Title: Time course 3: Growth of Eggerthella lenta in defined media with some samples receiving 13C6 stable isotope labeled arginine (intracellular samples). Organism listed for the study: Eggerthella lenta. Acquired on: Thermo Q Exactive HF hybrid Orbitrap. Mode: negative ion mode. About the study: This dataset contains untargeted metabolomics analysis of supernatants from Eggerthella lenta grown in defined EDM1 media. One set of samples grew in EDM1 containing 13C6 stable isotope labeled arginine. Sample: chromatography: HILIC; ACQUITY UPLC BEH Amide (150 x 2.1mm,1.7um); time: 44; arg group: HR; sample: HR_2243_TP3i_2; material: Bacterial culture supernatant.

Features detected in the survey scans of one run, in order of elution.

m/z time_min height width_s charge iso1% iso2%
291.131 8.53 3.1e4 3 - - -
381.101 8.53 2.8e4 4 - - -
208.058 8.53 2.7e4 4 - - -
391.056 8.53 2.6e4 3 - - -
209.061 8.53 2.4e4 4 - - -
383.108 8.53 2.2e4 3 - - -
265.021 8.54 6.1e4 5 - - -
281.037 8.54 4.6e4 4 - - -
266.024 8.54 4.3e4 4 - - -
282.040 8.54 3.5e4 4 - - -
284.980 8.54 3.4e4 4 - - -
290.993 8.54 3.2e4 3 - - -
204.024 8.54 3.1e4 4 - - -
243.039 8.54 3.1e4 4 - - -
244.042 8.54 2.6e4 4 - - -
89.025 8.56 1.7e5 11 - - -
116.072 8.56 1.6e5 31 - - -
103.040 8.56 1.9e4 20 - - -
233.930 8.57 1.9e5 16 - - -
130.051 8.57 1.5e5 2 - - -
273.090 8.57 1.2e5 3 - - -
186.934 8.57 7.9e4 22 - - -
185.947 8.57 6.6e4 17 - - -
390.871 8.57 6.0e4 15 1 19 -
157.931 8.57 5.3e4 10 - - -
350.029 8.57 2.9e4 4 - - -
340.074 8.57 2.7e4 6 - - -
351.033 8.57 2.3e4 4 - - -
272.087 8.58 1.3e5 4 - - -
188.942 8.58 1.2e5 17 1 18 -
167.980 8.58 1.2e5 4 - - -
105.019 8.58 9.8e4 9 - - -
376.990 8.58 7.6e4 5 - - -
203.937 8.58 4.9e4 9 - - -
143.952 8.58 3.9e4 11 - - -
147.030 8.58 3.8e4 6 - - -
86.025 8.58 3.7e4 6 - - -
189.940 8.58 3.4e4 10 - - -
312.951 8.58 3.0e4 7 - - -
312.999 8.58 3.0e4 4 - - -
181.093 8.58 2.7e4 6 - - -
149.046 8.58 2.7e4 5 - - -
249.942 8.58 2.6e4 20 - - -
409.064 8.58 2.5e4 4 - - -
114.949 8.58 2.0e4 6 - - -
207.051 8.58 2.0e4 7 - - -
116.933 8.58 1.9e4 11 - - -
198.958 8.58 1.9e4 4 - - -
341.078 8.58 1.9e4 4 - - -
184.963 8.58 1.8e4 6 - - -
307.008 8.58 1.7e4 6 - - -
247.990 8.58 1.6e4 10 - - -
217.064 8.59 2.0e5 3 1 9 -
203.960 8.59 1.7e5 7 - - -
299.048 8.59 1.6e5 5 - - -
159.971 8.59 1.5e5 4 - - -
350.006 8.59 1.3e5 4 - - -
209.078 8.59 1.1e5 2 - - -
72.009 8.59 1.1e5 4 - - -
262.998 8.59 1.1e5 5 - - -
290.969 8.59 1.1e5 4 1 15 -
211.990 8.59 1.1e5 4 - - -
367.033 8.59 1.0e5 4 - - -
141.960 8.59 9.0e4 3 - - -
242.969 8.59 7.0e4 4 - - -
342.000 8.59 6.9e4 4 - - -
105.032 8.59 6.8e4 4 - - -
368.040 8.59 6.5e4 4 - - -
436.028 8.59 6.4e4 4 - - -
202.012 8.59 5.8e4 4 - - -
216.068 8.59 5.3e4 2 - - -
247.034 8.59 5.1e4 4 - - -
370.041 8.59 3.8e4 3 - - -
389.015 8.59 3.4e4 4 - - -
297.966 8.59 3.4e4 4 - - -
116.953 8.59 2.9e4 11 - - -
330.985 8.59 2.5e4 5 - - -
116.931 8.59 2.4e4 12 - - -
504.016 8.59 2.3e4 5 - - -
426.072 8.59 2.0e4 4 - - -
438.028 8.59 2.0e4 4 - - -
290.037 8.59 1.8e4 4 - - -
160.971 8.59 1.8e4 4 - - -
61.241 8.59 1.6e4 4 - - -
212.990 8.59 1.5e4 5 - - -
142.960 8.59 1.5e4 4 - - -
91.020 8.60 5.0e4 8 - - -
61.997 8.60 3.6e4 4 - - -
104.335 8.60 2.0e4 4 - - -
103.737 8.60 1.8e4 4 - - -
274.974 8.60 1.7e4 4 - - -
63.993 8.60 1.7e4 10 - - -
435.022 8.60 1.5e4 5 - - -
298.974 8.62 7.5e4 5 - - -
382.021 8.62 3.9e4 3 - - -
163.991 8.62 3.5e4 7 - - -
291.982 8.62 3.3e4 7 - - -
359.968 8.62 2.5e4 5 - - -
258.979 8.62 2.2e4 9 - - -
259.995 8.62 2.0e4 4 - - -
104.016 8.63 1.4e5 5 - - -
223.994 8.63 1.1e5 7 - - -
240.010 8.63 8.4e4 7 - - -
243.953 8.63 6.2e4 7 - - -
90.988 8.63 6.0e4 16 - - -
104.031 8.63 5.9e4 4 - - -
193.931 8.63 4.3e4 7 - - -
142.944 8.63 3.6e4 6 - - -
229.908 8.63 2.6e4 4 - - -
173.026 8.63 2.3e4 7 - - -
230.941 8.63 2.1e4 14 - - -
187.997 8.63 1.8e4 6 - - -
360.975 8.63 1.8e4 5 - - -
161.994 8.64 8.4e4 7 - - -
61.998 8.64 2.6e4 4 - - -
325.993 8.64 1.7e4 6 - - -
140.986 8.65 3.3e4 15 - - -
175.925 8.65 1.7e4 6 - - -
134.895 8.66 1.8e5 6 - - -
130.051 8.66 1.6e5 22 - - -
136.892 8.66 6.5e4 5 - - -
177.903 8.66 6.4e4 4 - - -
129.976 8.66 6.4e4 4 - - -
273.891 8.66 5.9e4 3 - - -
163.897 8.66 5.9e4 4 - - -
201.906 8.66 5.9e4 5 - - -
223.909 8.66 5.5e4 4 - - -
119.947 8.66 5.5e4 5 - - -
118.924 8.66 4.9e4 7 - - -
197.963 8.66 4.9e4 4 - - -
132.868 8.66 4.7e4 4 - - -
181.947 8.66 3.3e4 18 - - -
316.909 8.66 3.1e4 4 - - -
221.903 8.66 2.9e4 6 - - -
196.895 8.66 2.8e4 6 - - -
248.958 8.66 2.7e4 4 - - -
307.998 8.66 2.7e4 7 - - -
249.966 8.66 2.6e4 8 - - -
271.948 8.66 2.5e4 4 - - -
135.895 8.66 2.3e4 6 - - -
171.947 8.66 2.3e4 7 - - -
148.970 8.66 2.3e4 4 - - -
199.851 8.66 2.3e4 5 - - -
240.871 8.66 2.1e4 6 - - -
91.000 8.66 2.0e4 6 - - -
339.935 8.66 2.0e4 3 - - -
91.007 8.66 1.9e4 10 - - -
119.908 8.66 1.9e4 6 - - -
192.912 8.66 1.7e4 6 - - -
216.929 8.66 1.6e4 10 - - -
196.903 8.66 1.6e4 3 - - -
207.919 8.66 1.5e4 3 - - -
246.927 8.66 1.5e4 5 - - -
153.869 8.66 1.5e4 3 - - -
89.025 8.68 1.9e5 15 - - -
213.880 8.68 1.6e5 4 - - -
111.020 8.68 1.6e5 37 - - -
101.934 8.68 1.5e5 49 - - -
215.877 8.68 7.0e4 4 - - -
91.019 8.68 5.8e4 5 - - -
160.936 8.68 5.6e4 9 - - -
90.987 8.68 5.4e4 4 - - -
195.906 8.68 4.6e4 7 - - -
161.914 8.68 3.6e4 5 - - -
258.916 8.68 3.4e4 3 - - -
214.880 8.68 2.6e4 5 - - -
165.894 8.68 2.3e4 5 - - -
229.901 8.68 2.1e4 3 - - -
131.046 8.68 1.9e4 4 - - -
147.927 8.68 1.6e4 7 - - -
117.929 8.69 1.8e5 5 - - -
231.994 8.69 3.9e4 15 - - -
237.019 8.69 3.4e4 3 - - -
249.922 8.69 3.4e4 6 - - -
274.074 8.69 3.3e4 3 - - -
305.008 8.69 2.3e4 3 - - -
231.024 8.70 1.6e5 3 - - -
201.981 8.70 1.5e5 3 - - -
214.033 8.70 1.1e5 3 - - -
232.027 8.70 1.1e5 4 - - -
215.037 8.70 7.4e4 4 - - -
266.005 8.70 6.7e4 4 - - -
244.023 8.70 4.9e4 3 - - -
168.028 8.70 4.6e4 3 - - -
236.015 8.70 4.2e4 3 - - -
285.964 8.70 3.9e4 3 - - -
169.031 8.70 3.0e4 3 - - -
235.942 8.70 2.9e4 3 - - -
184.979 8.70 2.8e4 3 - - -
267.953 8.70 2.1e4 4 - - -
188.946 8.70 2.1e4 8 - - -
159.939 8.70 1.8e4 6 - - -
137.024 8.70 1.5e4 8 - - -
286.974 8.71 2.3e5 4 - - -
103.059 8.71 1.9e5 4 - - -
287.978 8.71 1.6e5 4 - - -
317.088 8.71 1.6e5 3 - - -
231.868 8.71 7.5e4 15 - - -
267.008 8.71 5.8e4 3 - - -
148.051 8.71 3.3e4 4 - - -
